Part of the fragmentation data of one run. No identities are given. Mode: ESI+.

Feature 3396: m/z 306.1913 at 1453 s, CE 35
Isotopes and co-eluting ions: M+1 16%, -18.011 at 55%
m/z|INTENSITY
142.984|38
185.193|55
187.015|410
196.896|66
206.053|64
215.023|79
225.123|162
241.162|37
243.205|241
246.260|36
259.923|176
261.016|481
263.839|39
264.948|999
265.750|73
271.074|54
278.151|62
282.795|240
285.807|41
288.069|504
289.040|411
295.053|55

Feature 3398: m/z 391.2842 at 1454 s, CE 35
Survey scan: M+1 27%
m/z|INTENSITY
123.051|18
149.006|999
150.097|46
167.072|202
259.785|95
278.281|11
278.943|361
280.104|23
309.208|37
327.088|72
328.214|25
329.165|29
344.904|48
346.036|20
347.044|36
349.178|27
350.097|31
350.864|19
371.942|37
373.116|37
374.237|31
376.799|17

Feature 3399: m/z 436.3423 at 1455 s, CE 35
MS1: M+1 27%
m/z|INTENSITY
149.034|23
336.343|10
355.410|31
373.171|29
391.112|999
394.927|13
418.414|16
419.259|11
427.376|15

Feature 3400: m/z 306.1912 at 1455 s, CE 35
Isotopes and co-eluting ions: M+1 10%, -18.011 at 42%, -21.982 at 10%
m/z|INTENSITY
132.966|78
157.004|62
169.083|162
185.100|273
186.869|613
195.833|62
197.046|92
224.849|171
229.076|81
232.155|110
243.294|279
246.159|91
259.772|200
260.971|463
262.958|116
263.741|59
265.046|999
271.126|125
282.957|220
287.819|511
289.148|565
296.724|61

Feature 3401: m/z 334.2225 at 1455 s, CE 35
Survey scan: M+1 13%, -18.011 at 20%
m/z|INTENSITY
99.070|180
109.051|89
138.899|136
156.981|363
171.097|87
174.882|115
179.106|271
195.219|107
209.138|94
213.141|227
253.308|251
270.882|999
274.190|121
288.100|260
289.043|886
291.084|99
292.858|305
297.853|103
305.859|155
316.330|732
317.097|167
319.391|179

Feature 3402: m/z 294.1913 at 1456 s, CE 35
m/z|INTENSITY
96.118|12
101.052|26
121.157|12
173.123|16
181.148|27
219.926|14
229.969|28
230.849|229
249.232|999
252.151|13
252.867|28
266.068|11
276.186|121
279.141|12
285.225|16

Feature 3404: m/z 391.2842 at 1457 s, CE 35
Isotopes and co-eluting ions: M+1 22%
m/z|INTENSITY
149.020|999
150.170|36
166.976|205
260.004|85
278.177|15
278.970|359
280.058|38
309.200|45
326.844|65
328.051|19
328.960|17
344.100|26
344.970|43
346.145|17
347.108|38
348.905|20
349.905|27
350.864|22
372.005|17
373.126|23
374.146|21
376.817|15

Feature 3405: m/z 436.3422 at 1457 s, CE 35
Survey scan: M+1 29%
m/z|INTENSITY
167.047|14
260.787|19
309.066|12
355.085|20
373.177|33
390.451|196
391.073|999
395.271|20
418.067|28

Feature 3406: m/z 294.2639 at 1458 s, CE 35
m/z|INTENSITY
98.945|11
101.043|35
123.077|22
181.148|24
229.904|28
230.868|232
239.197|11
249.054|999
252.974|78
254.097|24
271.177|13
276.227|71
277.027|14

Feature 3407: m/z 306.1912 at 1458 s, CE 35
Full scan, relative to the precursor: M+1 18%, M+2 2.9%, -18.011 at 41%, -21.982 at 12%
m/z|INTENSITY
101.044|26
108.976|35
125.107|25
166.079|40
169.011|81
185.001|50
187.074|87
215.034|25
225.031|49
232.268|53
243.123|290
259.856|188
260.944|279
263.145|27
264.945|999
265.834|83
275.850|68
277.932|114
282.921|188
284.796|57
288.145|510
289.090|262

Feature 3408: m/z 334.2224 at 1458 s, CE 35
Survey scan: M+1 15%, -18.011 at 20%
m/z|INTENSITY
97.092|104
111.093|201
113.120|66
130.943|49
139.070|83
151.003|52
153.174|237
156.043|60
156.936|251
193.243|105
194.830|118
230.995|69
253.065|248
270.306|159
271.086|999
287.956|59
289.000|537
292.945|136
298.819|57
311.703|65
316.069|237
317.050|100

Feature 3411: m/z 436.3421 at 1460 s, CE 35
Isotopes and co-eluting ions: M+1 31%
m/z|INTENSITY
149.074|12
279.095|17
355.203|39
390.902|999
395.025|11
417.762|38
418.826|12

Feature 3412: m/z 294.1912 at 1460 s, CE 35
m/z|INTENSITY
101.078|13
115.144|18
220.070|16
221.234|17
230.133|13
230.953|164
249.052|999
252.976|70
253.745|11
258.948|12
266.139|14
276.079|99
277.013|23

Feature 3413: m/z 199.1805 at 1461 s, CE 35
m/z|INTENSITY
72.051|19
74.081|583
100.075|228
109.046|10
117.087|73
127.096|34
139.156|19
152.972|27
155.201|12
157.005|34
157.961|999
171.102|15
174.950|22
178.933|18
181.177|137
184.162|20
189.826|31
193.197|13

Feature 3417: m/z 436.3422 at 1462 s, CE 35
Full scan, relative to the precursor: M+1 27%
m/z|INTENSITY
279.079|11
355.294|38
372.806|38
390.983|999
400.998|10

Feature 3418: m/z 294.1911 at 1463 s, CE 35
m/z|INTENSITY
100.917|32
115.110|11
121.087|12
123.067|19
175.081|12
180.988|17
220.141|11
230.819|187
239.031|16
249.032|999
250.786|15
253.146|43
254.066|15
258.019|20
276.107|96
276.932|19

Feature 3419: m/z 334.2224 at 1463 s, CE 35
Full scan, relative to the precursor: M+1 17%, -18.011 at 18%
m/z|INTENSITY
97.120|54
101.067|113
111.147|246
137.119|68
153.147|140
156.973|205
175.180|71
193.185|72
195.154|85
211.087|72
213.137|183
253.068|63
270.120|235
271.034|999
274.040|75
289.322|335
292.921|72
299.078|63
306.216|68
310.929|51
316.213|350
317.128|50

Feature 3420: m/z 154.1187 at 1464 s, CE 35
m/z|INTENSITY
68.915|25
83.110|37
91.104|70
96.050|93
100.076|26
100.933|11
109.928|879
111.140|120
112.845|999
114.031|195
126.052|293
127.033|39
133.166|166
134.032|65
136.154|545
137.082|80
138.983|72
141.881|154
145.072|42
146.063|74

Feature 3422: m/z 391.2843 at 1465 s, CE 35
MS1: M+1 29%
m/z|INTENSITY
123.133|14
149.084|999
150.101|59
166.931|231
258.726|17
278.941|378
279.943|30
291.159|16
309.268|35
311.218|14
326.998|65
329.090|26
344.141|14
345.030|32
346.357|38
347.199|15
348.807|35
349.932|43
353.659|12
372.288|43
373.105|31
374.085|21

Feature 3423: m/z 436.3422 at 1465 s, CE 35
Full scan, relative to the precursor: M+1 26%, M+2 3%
m/z|INTENSITY
183.215|13
279.066|11
355.296|31
373.106|29
390.956|999
394.739|14
398.244|11
418.087|21
427.083|23

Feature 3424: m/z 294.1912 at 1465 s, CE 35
m/z|INTENSITY
101.119|17
172.072|17
173.067|36
181.205|17
231.053|212
249.039|999
253.069|55
258.274|17
262.235|10
276.095|81
277.032|17
279.049|14

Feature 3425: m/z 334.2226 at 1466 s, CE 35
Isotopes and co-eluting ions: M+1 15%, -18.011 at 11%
m/z|INTENSITY
101.035|82
113.077|125
114.904|33
123.048|68
125.136|109
133.141|85
153.191|123
157.058|224
171.057|112
175.141|109
179.215|104
195.232|66
205.212|100
213.015|148
228.834|40
270.844|999
289.109|489
290.176|60
293.004|165
294.066|61
313.824|45
316.043|490

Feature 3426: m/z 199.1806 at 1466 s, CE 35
m/z|INTENSITY
100.069|247
121.065|12
126.984|17
153.168|22
157.951|999
163.134|41
175.898|13
181.043|204
184.015|41
190.178|24

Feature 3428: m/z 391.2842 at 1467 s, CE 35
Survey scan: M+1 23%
m/z|INTENSITY
149.082|999
150.033|39
167.100|233
259.264|39
278.877|427
280.065|37
291.171|28
309.145|62
311.216|17
327.056|68
328.112|28
329.055|38
344.246|35
345.246|56
346.328|26
347.191|39
349.847|28
350.910|32
371.958|54
373.183|54
374.118|21
376.310|17

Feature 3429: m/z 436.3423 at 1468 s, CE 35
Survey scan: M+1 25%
m/z|INTENSITY
149.155|15
355.039|39
372.125|10
373.031|17
390.344|154
391.116|999
394.743|35
400.173|15
417.684|18

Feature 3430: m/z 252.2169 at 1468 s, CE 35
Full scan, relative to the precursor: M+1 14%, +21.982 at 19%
m/z|INTENSITY
117.134|17
118.147|18
135.113|13
151.169|14
153.971|32
194.173|37
207.222|999
208.978|14
210.175|86
211.088|611
213.114|23
217.268|16
221.161|12
228.912|209
234.117|111
234.939|29
236.003|177
237.140|47
242.900|28

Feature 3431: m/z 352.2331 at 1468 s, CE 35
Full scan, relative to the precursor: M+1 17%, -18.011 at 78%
m/z|INTENSITY
113.067|189
122.984|86
131.067|200
141.151|148
177.124|47
178.949|78
181.158|85
231.156|40
233.296|35
270.930|203
278.285|76
288.750|999
292.086|50
305.868|131
307.150|168
307.897|52
311.213|403
316.345|141
328.820|133
334.008|910
334.989|88
336.678|48

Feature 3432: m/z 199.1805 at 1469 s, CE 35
m/z|INTENSITY
74.065|737
100.002|370
117.136|53
121.128|14
126.970|18
139.048|78
142.941|18
153.086|53
154.971|15
157.147|41
158.024|999
163.134|27
171.124|14
181.157|177
184.134|24
186.908|18
190.051|37

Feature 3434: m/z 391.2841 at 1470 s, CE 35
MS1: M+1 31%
m/z|INTENSITY
123.125|19
149.054|999
150.145|40
166.948|206
167.997|14
259.071|14
260.014|55
260.804|133
279.044|321
280.167|21
309.178|37
327.123|60
328.270|21
329.107|14
345.007|57
345.917|15
347.062|40
348.822|19
349.759|35
372.907|42
373.911|35
381.753|15

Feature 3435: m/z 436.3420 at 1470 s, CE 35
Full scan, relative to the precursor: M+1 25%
m/z|INTENSITY
336.337|11
355.159|42
373.017|14
388.912|10
391.022|999
394.873|15
395.841|23
399.373|10
418.117|39
419.207|13

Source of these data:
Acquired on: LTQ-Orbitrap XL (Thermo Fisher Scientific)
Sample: blank injection
Title: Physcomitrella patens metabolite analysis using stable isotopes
